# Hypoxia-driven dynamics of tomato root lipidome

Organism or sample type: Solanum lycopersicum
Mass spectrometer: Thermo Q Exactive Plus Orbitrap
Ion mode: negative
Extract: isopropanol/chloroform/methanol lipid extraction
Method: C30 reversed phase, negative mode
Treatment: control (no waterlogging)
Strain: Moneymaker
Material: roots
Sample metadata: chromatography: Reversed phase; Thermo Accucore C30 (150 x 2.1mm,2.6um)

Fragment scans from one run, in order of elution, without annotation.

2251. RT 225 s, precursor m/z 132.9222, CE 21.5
strong (>30%): 115.9193
medium (5-30%): 132.9222 100.9322
weak (<5%): 116.9195

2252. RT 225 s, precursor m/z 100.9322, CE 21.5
strong (>30%): 100.9321
medium (5-30%): 99.9243 100.9246
weak (<5%): 100.9666 100.9005

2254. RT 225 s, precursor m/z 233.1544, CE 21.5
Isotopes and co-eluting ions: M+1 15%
strong (>30%): 233.1543
weak (<5%): 83.0485

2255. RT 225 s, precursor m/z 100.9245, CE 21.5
strong (>30%): 100.9321 99.9243
medium (5-30%): 100.9246
weak (<5%): 100.9643 100.9029 101.0227

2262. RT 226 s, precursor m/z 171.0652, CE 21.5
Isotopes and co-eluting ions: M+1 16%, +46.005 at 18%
strong (>30%): 127.0752
medium (5-30%): 171.0656 109.0645 99.0797 136.8910 115.9198 59.0122 127.1118 52.9825

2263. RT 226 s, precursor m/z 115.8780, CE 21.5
strong (>30%): 99.9243

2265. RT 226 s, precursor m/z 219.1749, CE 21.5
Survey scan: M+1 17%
strong (>30%): 219.1749
weak (<5%): 69.4166

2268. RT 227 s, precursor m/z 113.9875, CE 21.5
strong (>30%): 97.9298 68.9942 69.9976
medium (5-30%): 113.9876
weak (<5%): 69.9480

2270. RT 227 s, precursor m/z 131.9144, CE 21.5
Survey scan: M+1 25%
strong (>30%): 115.9193
medium (5-30%): 99.9244 100.9321

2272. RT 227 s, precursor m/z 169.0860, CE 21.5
strong (>30%): 125.0958 169.0860
medium (5-30%): 134.8935 71.0488 125.0593 97.0645
weak (<5%): 83.0488 134.8639

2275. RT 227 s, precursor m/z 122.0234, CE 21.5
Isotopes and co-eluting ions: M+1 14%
strong (>30%): 122.0233 94.0283
medium (5-30%): 70.4743 70.4785 59.7856
weak (<5%): 91.7002

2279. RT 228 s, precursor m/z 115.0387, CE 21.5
strong (>30%): 99.9243
medium (5-30%): 97.9299
weak (<5%): 68.9941
